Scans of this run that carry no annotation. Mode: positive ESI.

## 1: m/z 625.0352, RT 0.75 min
623.0314 34
622.0284 100
558.0159 5
541.0079 4
540.0055 14
477.9887 8
475.9914 4
455.9855 4
415.9695 2
413.9771 3
393.9709 5
331.9520 3

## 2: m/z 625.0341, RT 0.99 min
623.0300 36
622.0278 100
558.0166 6
541.0076 5
540.0040 16
477.9887 8
475.9949 3
455.9873 3
415.9718 3
413.9761 4
393.9710 5
331.9540 3
289.9430 2
287.9471 2

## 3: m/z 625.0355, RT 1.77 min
623.0318 37
622.0283 100
558.0175 5
541.0083 4
540.0058 15
477.9886 7
475.9951 5
455.9881 5
415.9726 3
413.9757 3
393.9694 6
331.9549 2
289.9440 2

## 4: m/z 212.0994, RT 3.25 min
168.0698 5
150.0651 5
149.0608 42
147.0589 7
141.0574 5
136.0855 7
121.0666 5
119.0439 5
106.0370 5
105.0338 100
104.9211 5
95.0514 14
93.0712 8
79.0524 5
77.0431 5

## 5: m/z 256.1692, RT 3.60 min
196.0533 2
195.1147 2
169.0713 4
168.0895 17
168.0594 2
167.1622 3
167.0864 100
166.9923 4
166.0779 23
165.0714 48
155.0344 3
154.0714 2
153.0666 4
152.0634 34
148.0724 2
129.0945 2
128.0625 3
120.0825 2

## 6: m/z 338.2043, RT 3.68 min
338.2033 100
336.1885 46
265.0998 47
263.8982 46
237.0675 47
208.0887 46
208.0399 46
198.0997 47
195.1175 46
146.0222 46
143.0876 66
137.0280 45
133.1012 66
125.0615 46
105.0689 49
97.0656 49
85.0141 53
81.0728 58

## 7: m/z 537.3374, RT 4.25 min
537.3384 100
535.3213 44
534.3102 12
517.3043 9
422.2612 10
419.2398 25
337.1567 8
333.1620 8
326.1034 8
265.1382 11
258.1743 8
251.1049 10
193.1237 11
177.0529 14
165.0981 13
155.1049 9
133.1029 8
125.0951 8

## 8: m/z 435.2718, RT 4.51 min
435.2712 100
433.2550 17
433.2205 5
349.1907 4
317.1732 4
279.1289 5
249.0632 4
245.1371 4
230.1159 3
227.1330 5
207.1059 4
177.1013 5
166.9614 4
149.0627 4
147.0805 5
135.0860 5
109.1028 5
106.0398 3

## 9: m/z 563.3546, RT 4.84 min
563.3537 100
561.3371 50
489.2826 11
448.2725 10
421.2496 10
405.2142 9
353.1982 9
347.2169 8
337.1348 8
263.1617 8
260.1299 8
249.1095 9
235.1702 8
228.1289 10
221.1543 8
179.1045 8
133.1015 10
123.0859 8

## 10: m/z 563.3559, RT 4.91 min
563.3525 100
561.3393 51
560.3198 9
505.3138 11
489.2885 9
405.2504 10
383.2939 9
369.1876 11
363.2215 10
321.1966 9
249.1186 11
249.0694 11
213.1113 9
202.0969 10
183.0958 10
177.1423 9
163.1146 9
162.0651 11

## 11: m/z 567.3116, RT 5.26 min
567.3153 100
565.3521 25
409.2182 17
407.1984 12
380.2108 16
241.0794 11
239.1169 17
227.1271 12
217.1386 11
209.1176 14
189.1130 12
183.1040 27
153.0923 14
129.0809 14
123.0841 12
113.0589 15
109.1048 14
95.0856 17

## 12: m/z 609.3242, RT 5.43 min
609.3193 100
607.3127 30
435.1971 12
423.1966 21
421.2179 18
420.2036 13
407.2261 12
403.2155 13
341.2461 12
249.1574 12
227.1285 16
213.1082 23
211.0942 16
209.0802 14
199.0875 13
197.0770 16
163.1128 14
122.1029 16

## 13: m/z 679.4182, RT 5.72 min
679.4173 100
677.4016 14
677.3586 12
455.2758 5
455.2153 4
453.2548 5
451.2381 7
445.1907 5
415.2080 5
407.2405 5
284.1688 4
281.1805 4
227.1276 4
211.0921 6
184.0706 5
173.1054 5
171.1203 6
135.1191 6

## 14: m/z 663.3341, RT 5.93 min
663.3383 100
661.3962 9
661.3561 7
624.4319 8
543.3847 8
486.3015 6
401.2174 7
318.1973 7
243.1805 7
243.1367 6
241.1631 11
189.1088 7
184.0744 6
173.1131 6
147.1192 8
125.0999 9
107.0888 7
93.0679 6

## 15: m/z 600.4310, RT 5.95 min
518.3732 33
517.3688 54
497.3336 7
415.2307 12
379.2124 7
333.2359 8
319.2213 8
228.2055 26
227.2001 100
227.1287 12
189.1130 8
177.0948 10
171.1006 18
164.0971 8
139.1176 10
133.0914 8
125.1000 17
99.0514 7

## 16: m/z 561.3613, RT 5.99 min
561.3597 100
559.3263 7
489.3277 7
451.2283 5
421.2560 5
369.2491 5
355.2075 5
347.1689 5
346.2085 6
345.1994 10
327.2014 6
245.1390 14
228.1308 6
227.1271 20
189.1118 8
179.0949 6
154.0616 5
109.1037 8

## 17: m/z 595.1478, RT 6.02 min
593.3338 23
578.1367 21
577.1311 94
563.3870 8
518.3726 32
517.3703 100
495.3914 8
425.2234 8
385.1019 13
339.1400 8
294.2499 8
279.1390 10
257.2526 7
211.0957 8
195.0981 10
193.0503 43
149.0245 43
129.0923 9

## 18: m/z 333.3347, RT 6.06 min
232.1704 2
214.2510 2
213.2406 6
212.2374 25
149.0656 2
120.0886 13
119.0867 100
117.0713 22
115.0537 2
104.0652 2
93.0712 3
92.0587 3
91.0571 11

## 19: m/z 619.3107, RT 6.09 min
619.3080 99
558.0159 29
540.0046 100
500.3658 7
499.3560 12
477.9893 33
475.9951 15
457.9813 7
455.9877 26
415.9726 12
413.9782 20
393.9702 20
351.9583 14
331.9557 17
292.9262 8
289.9423 12
269.9350 7
189.1131 10

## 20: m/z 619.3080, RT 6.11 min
619.3088 100
558.0143 26
540.0067 68
499.3611 5
477.9903 34
475.9947 14
457.9859 6
455.9868 28
415.9731 8
413.9785 11
393.9713 26
373.9640 7
353.9527 10
352.9488 7
351.9606 7
331.9531 13
289.9432 11
287.9471 5

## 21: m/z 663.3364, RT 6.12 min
663.3351 100
661.4318 6
661.3672 5
563.4036 10
543.3818 8
454.3386 4
438.3454 4
437.2463 4
415.2286 5
342.2514 4
321.2419 3
301.1753 4
280.1814 3
227.1260 4
143.0893 3
123.1130 4
123.0820 3
95.0873 7

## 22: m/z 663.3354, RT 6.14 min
663.3351 100
661.4478 8
661.3854 4
561.4136 3
543.3882 7
391.2691 3
321.2382 4
280.2314 3
237.2147 3
227.1279 3
175.1496 3
174.1312 4
167.1103 4
149.0961 3
137.1315 4
133.1029 6
123.0788 3
91.0559 4

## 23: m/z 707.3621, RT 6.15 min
707.3614 100
705.4205 9
608.4355 6
607.4278 5
606.4241 10
587.4159 5
435.2841 5
435.2357 5
383.2372 6
293.2108 5
229.1473 5
227.1318 6
225.1188 5
213.1130 7
203.1458 5
189.1110 11
184.0730 10
140.0658 5

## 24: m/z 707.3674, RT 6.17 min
707.3611 100
705.4174 8
607.4340 4
605.4212 7
587.4149 4
305.2138 5
305.1338 4
301.2156 5
283.1538 4
275.2037 5
261.1753 5
245.1185 6
184.0753 7
133.1045 5
125.0967 9
123.0829 5
107.0883 4
81.0943 4

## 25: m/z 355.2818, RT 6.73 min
355.2815 100
353.3501 11
341.1873 3
324.3228 2
214.1009 3
213.1229 2
212.1994 3
202.9131 3
107.0924 2
95.0862 4

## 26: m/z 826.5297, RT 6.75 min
824.5029 10
823.4447 15
796.4618 12
467.3169 10
437.2477 10
393.2016 12
284.2635 38
283.2629 100
283.2229 11
280.2780 10
227.1302 10
184.0727 11
177.1082 15
153.0867 10
133.1052 17
117.0927 16
109.1047 10
89.0605 15

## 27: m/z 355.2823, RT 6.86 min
355.2805 100
353.3532 8
340.3600 4
325.3341 6
296.3377 3
281.2922 3
263.2385 3
254.0217 3
213.0444 3
206.1569 3
203.0151 3
173.0919 3
163.1519 5
133.0913 3
120.0672 3
119.0872 5
106.0808 4
81.0770 4

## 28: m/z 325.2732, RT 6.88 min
296.2967 13
279.9746 12
220.1219 11
188.1514 12
187.2275 15
186.2213 100
185.1532 11
184.2093 20
165.1651 13
149.0895 11
137.1329 12
121.0643 12
109.1319 12
95.0870 39
93.0740 18
83.0916 11
81.0723 11
79.0557 12

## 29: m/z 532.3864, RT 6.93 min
532.3861 100
530.3719 22
529.3577 25
529.2915 27
527.2637 21
322.2438 23
321.2422 36
303.1907 34
249.0757 20
235.1353 23
234.1116 28
233.1165 53
205.0889 26
190.0986 31
171.1130 20
152.0683 19
109.1048 25
107.0891 22

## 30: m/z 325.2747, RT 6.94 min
279.1487 9
271.2418 7
252.0545 8
237.1960 12
216.1483 8
207.0957 7
187.2217 9
186.2213 100
184.2122 8
160.9868 9
149.0943 10
139.0752 8
119.0890 9
107.0872 7
104.0721 9
81.0781 9

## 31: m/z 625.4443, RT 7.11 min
623.0320 52
622.0287 100
558.0112 8
541.0060 7
540.0047 16
477.9872 6
477.0006 4
455.9868 4
437.3416 6
415.9743 4
413.9780 5
331.9551 5
312.2987 5
311.2953 33
247.9362 4
177.1119 6
133.0868 6
89.0596 4

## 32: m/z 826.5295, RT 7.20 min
824.4976 6
729.5085 6
670.6186 6
611.3179 7
451.3238 7
313.3005 8
312.2955 26
311.2946 100
283.1850 11
243.1203 6
221.1382 8
184.0763 7
178.1209 8
177.1135 18
175.0980 8
133.0857 21
117.0921 8
89.0611 10

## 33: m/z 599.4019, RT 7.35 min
599.4092 29
525.2851 18
481.2592 13
421.2389 23
377.2153 35
375.1981 17
333.1903 18
289.1634 22
283.1799 20
221.1378 18
177.1138 100
175.0964 13
144.0796 12
133.0869 77
131.0691 15
117.0940 15
102.0691 14
89.0609 52

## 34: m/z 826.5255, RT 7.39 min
826.5260 100
824.5749 40
824.0439 22
823.5775 44
463.2484 16
419.2218 15
378.2159 20
377.2148 37
311.2929 62
284.2652 15
283.2649 31
283.1717 18
188.1021 18
177.1132 48
166.0940 19
144.0773 14
133.0855 40
89.0617 21

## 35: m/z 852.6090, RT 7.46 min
852.6079 100
850.5696 1
849.6549 1
849.5465 1
805.4531 1
738.4911 1
575.4834 1
337.1968 1
289.1012 1
283.2679 1
273.1919 1
249.1920 1
227.1268 1
173.1554 1
115.1118 1
111.0815 2
102.0686 1
97.1008 1

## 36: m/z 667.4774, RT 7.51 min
665.4341 29
377.2148 18
353.2167 15
333.1890 16
313.3089 19
311.2921 43
283.2628 19
283.1728 25
221.1368 32
219.1208 16
184.0745 66
177.1122 75
134.0891 21
133.0874 100
131.0705 22
124.0825 20
89.0606 67
87.0482 18

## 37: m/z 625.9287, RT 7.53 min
624.0359 31
623.3911 9
623.0300 100
622.0292 21
541.0098 16
540.0077 10
377.2141 13
333.1871 14
312.2943 9
311.2943 34
289.1605 16
283.2636 9
221.1391 9
177.1133 31
166.0912 12
149.1356 8
133.0881 56
89.0618 19

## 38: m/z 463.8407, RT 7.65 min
448.3707 51
447.2922 100
409.1799 46
385.3005 46
369.2594 62
331.2176 94
319.1962 52
313.2067 48
311.2163 68
173.1534 68
168.0414 51
161.1310 52
159.1176 46
135.1124 52
135.0791 56
133.1058 52
121.1389 46
109.0217 54

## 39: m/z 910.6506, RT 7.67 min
910.6489 100
908.7236 1
908.5935 1
907.5997 1
907.5668 1
906.6921 1
552.3736 1
524.3578 2
523.3638 3
509.3639 1
507.3545 1
381.2937 2
205.1232 1
174.1572 1
173.1541 2
153.0874 1
133.0891 1
115.1139 2

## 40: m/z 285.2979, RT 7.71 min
285.2968 100
247.2311 28
231.2410 28
186.1907 28
158.1559 40
149.1320 46
137.1385 27
135.1161 27
116.1057 43
109.1007 30
105.0700 31
102.0946 66
100.1164 27
97.0577 28
96.0870 31
93.0703 42
88.0763 84
84.0985 28

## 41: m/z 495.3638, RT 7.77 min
495.3590 100
493.3470 4
487.3224 4
445.3289 6
387.2715 8
372.2552 5
371.2395 6
364.3100 4
329.2195 5
324.0569 4
225.0718 5
177.1742 4
167.1185 4
151.0808 4
135.1134 4
133.1050 7
124.0870 5
123.0820 5

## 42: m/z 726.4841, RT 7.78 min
701.3925 13
479.2469 11
421.2407 21
377.2118 30
309.1880 15
283.1728 19
255.1159 19
227.2003 30
221.1398 14
177.1120 100
175.0958 19
171.1384 47
155.0984 14
144.0776 15
133.0871 70
117.0910 17
111.1156 14
89.0617 43

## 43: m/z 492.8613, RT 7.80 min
455.3783 45
448.2951 45
447.2921 43
429.2844 59
427.3055 34
387.2723 96
371.2437 92
370.2672 34
369.2592 48
329.2288 38
311.2214 57
273.1647 36
251.1828 32
231.1916 36
175.1322 33
173.1513 100
117.0921 73
115.1130 61

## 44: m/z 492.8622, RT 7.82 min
487.3271 26
447.2937 36
445.3102 27
429.2779 44
427.3013 27
389.2456 51
387.2719 25
371.2375 42
311.2932 26
311.2233 24
233.1752 30
231.1928 18
174.1544 20
173.1549 62
157.1243 21
133.0850 34
117.0913 100
115.1130 37

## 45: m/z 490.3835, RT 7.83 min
487.3266 36
485.3416 30
447.2953 35
430.2827 31
429.2781 45
387.2753 48
371.2396 48
313.1949 42
311.2224 31
233.1739 48
231.1967 46
177.1132 36
175.1333 61
173.1538 98
149.1308 31
133.0874 36
117.0926 100
115.1121 80

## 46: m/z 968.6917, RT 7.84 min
968.6942 100
964.7413 1
964.6202 1
232.1976 1
221.1384 1
177.1109 1
174.1559 1
173.1537 3
133.0866 3
117.0912 1
89.0624 1

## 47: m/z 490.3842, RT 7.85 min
487.3142 20
487.2636 21
445.3118 34
444.3004 20
427.3069 25
387.2739 19
371.2388 50
370.2637 23
369.2571 42
328.3152 20
311.2946 38
311.2181 25
235.0969 19
181.0841 23
175.1350 20
173.1532 100
117.0932 45
115.1117 25

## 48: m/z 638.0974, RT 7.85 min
551.3029 13
463.2546 15
421.2363 20
419.2220 18
393.2076 10
377.2130 31
375.1959 11
333.1897 22
283.1757 27
265.1676 14
221.1385 19
199.0920 12
188.1033 17
177.1126 76
171.1374 15
166.0880 15
133.0872 100
89.0611 39

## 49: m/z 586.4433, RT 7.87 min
584.5833 45
560.2729 45
541.2939 46
529.3375 45
458.2948 46
333.1692 49
261.1448 63
237.1104 61
213.1098 61
201.1663 49
183.0959 72
177.1129 53
163.1094 100
145.1012 57
133.0857 72
119.0886 47
87.0472 45
80.0397 43

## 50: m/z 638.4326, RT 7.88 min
635.4324 16
507.2807 13
377.2126 14
333.1907 24
331.1731 12
283.2562 12
283.1782 13
227.2024 12
221.1374 29
199.0923 12
177.1124 42
161.0476 11
134.0893 12
133.0871 100
117.0934 23
115.0767 18
89.0603 38
80.0576 20

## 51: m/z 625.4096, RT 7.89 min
623.4322 7
623.0323 38
622.0284 100
558.0157 6
541.0087 4
540.0024 14
477.9897 8
475.9927 5
421.2390 9
377.2153 10
333.1901 7
331.1734 4
283.1743 7
221.1374 6
177.1125 18
133.0874 26
117.0916 6
89.0613 13

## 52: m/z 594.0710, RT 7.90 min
569.3110 14
499.3553 14
421.2401 31
419.2255 19
377.2148 30
333.1901 29
283.1770 32
239.1510 13
221.1383 28
199.0956 14
188.1025 17
177.1127 66
166.0894 18
133.0865 100
102.0685 16
89.0610 40
87.0459 16
85.1026 15

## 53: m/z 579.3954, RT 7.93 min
569.3113 21
525.2880 11
499.3591 11
481.2591 14
421.2390 23
377.2163 20
349.1827 11
333.1872 25
289.1622 13
283.1761 18
221.1381 20
177.1124 60
144.0752 12
133.0872 100
117.0900 18
102.0679 15
89.0611 55
87.0474 18

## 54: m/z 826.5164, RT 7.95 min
826.5150 19
813.5900 6
797.5264 7
797.0195 7
796.5187 9
619.4047 5
353.2159 6
312.2995 13
311.2943 100
283.1740 6
233.2259 5
232.1323 5
221.1381 6
202.0973 5
177.1117 13
157.1218 6
133.0862 6
89.0584 9

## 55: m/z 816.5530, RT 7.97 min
816.5551 17
421.2375 24
377.2144 18
341.3409 20
333.1909 25
283.1751 21
265.1640 12
253.2874 9
239.1492 18
221.1389 33
188.1053 15
184.0742 11
177.1132 81
166.0903 14
133.0870 100
117.0934 21
89.0610 55
87.0454 12

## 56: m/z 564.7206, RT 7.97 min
561.3780 16
525.2844 20
393.2056 14
377.2144 23
333.1906 19
327.3365 28
313.2763 15
310.3108 100
299.3081 24
283.1738 17
282.2786 77
281.2945 20
249.1117 22
177.1117 36
133.0873 38
117.0902 15
107.0911 14
89.0608 24

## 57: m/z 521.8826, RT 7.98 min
485.3442 38
463.2429 25
445.3139 30
429.2808 40
427.3057 31
377.2163 37
371.2411 33
369.2615 50
333.1860 35
311.2175 28
233.1735 33
177.1123 54
175.1340 27
173.1536 100
133.0867 51
117.0926 55
115.1132 57
89.0601 94

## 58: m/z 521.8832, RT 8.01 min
505.3348 35
503.3537 22
447.2933 20
445.3125 32
429.2818 47
427.2996 32
387.2719 22
371.2442 21
369.2605 38
313.1974 22
311.2177 26
233.1760 20
231.1948 28
175.1324 33
173.1544 100
133.0874 20
117.0924 78
115.1119 60

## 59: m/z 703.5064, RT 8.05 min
701.4015 8
421.2390 10
419.2217 8
377.2146 23
333.1886 10
327.2031 9
309.1855 8
283.1754 16
265.1620 9
221.1391 30
177.1122 75
175.0977 9
134.0888 10
133.0869 100
131.0694 9
117.0930 10
97.1035 8
89.0617 43

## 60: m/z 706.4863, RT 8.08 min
704.5209 16
703.5020 32
703.4828 18
664.4240 16
517.3352 16
507.2641 18
421.2425 23
377.2200 18
333.1862 20
283.1761 21
239.1504 22
227.1301 16
221.1384 20
177.1138 65
134.0873 16
133.0856 100
117.0906 28
89.0612 38

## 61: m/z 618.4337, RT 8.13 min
613.3401 29
558.0140 18
540.0056 82
477.9879 32
475.9902 22
455.9786 19
421.2375 24
413.9775 21
393.9680 15
377.2150 42
333.1859 35
331.9537 16
283.1736 27
221.1384 20
177.1123 72
166.0885 16
133.0871 100
89.0616 62

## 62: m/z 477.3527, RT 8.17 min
477.3538 100
475.3690 12
461.3451 8
459.3426 6
311.3045 9
307.1066 8
297.1270 9
247.1249 8
221.1228 9
204.0665 9
193.0838 6
177.0960 7
137.0677 13
105.0718 11
95.0533 9

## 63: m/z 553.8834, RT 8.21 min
553.8826 100
551.6307 2
551.3942 3
487.3209 1
485.3475 2
447.2920 2
429.2830 3
427.3034 2
372.2445 2
371.2402 4
370.2646 2
369.2620 2
313.2005 2
311.2198 2
174.1580 2
173.1541 4
117.0909 3
115.1128 3

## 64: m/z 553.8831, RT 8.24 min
553.8829 100
551.6271 2
550.6334 3
447.2948 2
445.3160 2
429.2827 3
371.2425 4
369.2625 4
331.2121 2
329.2299 2
327.2137 2
313.2010 3
311.2205 4
273.1686 2
231.1978 2
173.1542 4
117.0921 5
89.0622 3

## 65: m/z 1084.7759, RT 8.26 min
1084.7789 100
1083.0721 7
1081.8241 7
1065.1090 7
631.4168 9
625.0528 7
616.4271 7
615.4279 9
589.3990 9
491.3661 7
477.3536 8
391.2415 7
365.2876 7
233.1825 7
142.9440 8
115.1122 13
101.0973 7
87.0403 7

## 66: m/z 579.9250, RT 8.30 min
577.4056 22
563.3734 18
543.3954 14
487.3262 13
429.2793 14
389.2524 13
387.2712 16
371.2386 20
321.1715 15
311.2175 20
255.1566 17
233.1753 29
231.1963 40
175.1336 23
174.1583 15
173.1540 100
117.0928 42
115.1130 58

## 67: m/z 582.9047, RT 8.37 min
582.9051 100
563.3779 2
503.3564 1
487.3239 1
485.3457 1
447.2938 1
445.3138 1
429.2834 2
427.3015 1
387.2721 2
371.2429 2
369.2616 2
311.2208 2
293.1746 1
231.1958 1
173.1540 6
117.0921 2
115.1127 2

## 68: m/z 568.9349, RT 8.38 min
561.3932 13
487.3234 16
485.3439 29
429.2813 25
427.3016 21
387.2729 20
371.2407 24
369.2603 27
311.2185 30
255.1565 15
233.1724 51
175.1335 35
174.1566 24
173.1554 100
117.0923 94
115.1131 68
115.0785 24
99.0808 13

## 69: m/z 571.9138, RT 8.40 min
561.3962 29
543.3867 37
487.3241 28
485.3457 33
429.2837 63
427.3008 32
387.2717 32
371.2437 44
369.2593 34
317.1774 19
315.1537 26
313.1965 29
311.2155 47
233.1734 32
231.1959 26
173.1549 100
117.0937 62
115.1123 57

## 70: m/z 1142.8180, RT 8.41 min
1142.8179 100
1139.7433 4
1139.6620 3
1138.8693 4
1138.7383 3
675.5009 3
633.4389 5
633.3950 3
632.4305 3
582.4205 3
483.3740 3
481.3430 3
479.3628 3
477.3457 4
177.1716 3
173.1546 7
117.0938 4
115.1126 3

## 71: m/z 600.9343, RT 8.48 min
545.3649 12
503.3509 26
485.3420 13
445.3153 18
429.2839 39
427.2993 27
387.2697 17
371.2390 33
369.2606 21
313.1984 18
311.2210 16
255.1527 17
233.1760 23
231.1982 26
175.1345 13
173.1538 100
117.0924 72
115.1136 50

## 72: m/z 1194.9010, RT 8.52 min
1194.8992 54
347.2781 3
291.2162 4
289.2396 7
249.2057 2
233.1745 10
232.1994 4
231.1956 30
175.1332 12
174.1583 8
173.1543 100
159.1389 2
117.0921 16
116.1158 3
115.1129 31
115.0761 3

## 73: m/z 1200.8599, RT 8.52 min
1200.8599 100
1198.9131 1
1197.9064 2
1196.9050 4
1195.9043 2
289.2378 1
233.1726 1
232.1992 1
231.1944 2
175.1347 1
174.1579 2
173.1534 7
117.0915 2
115.1119 3

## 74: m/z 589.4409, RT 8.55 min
587.5527 44
587.4215 32
586.4133 35
428.3510 29
349.2721 32
317.1254 26
307.1905 58
283.2632 35
251.2050 30
232.2143 30
227.2052 26
217.1195 35
173.1544 100
164.1226 32
151.0782 32
117.0942 85
95.0514 32
91.0578 29

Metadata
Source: Homo sapiens
Acquired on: maXis
Sample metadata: material: hand skin swab; side: Right; method: reverse phase C18, ESI positive, maXis Impact HD; treatment: immunosuppressant therapy after organ transplant; clinical group: transplant recipients, chronic illness; extract: methanol 100%; time: lab visit
Study: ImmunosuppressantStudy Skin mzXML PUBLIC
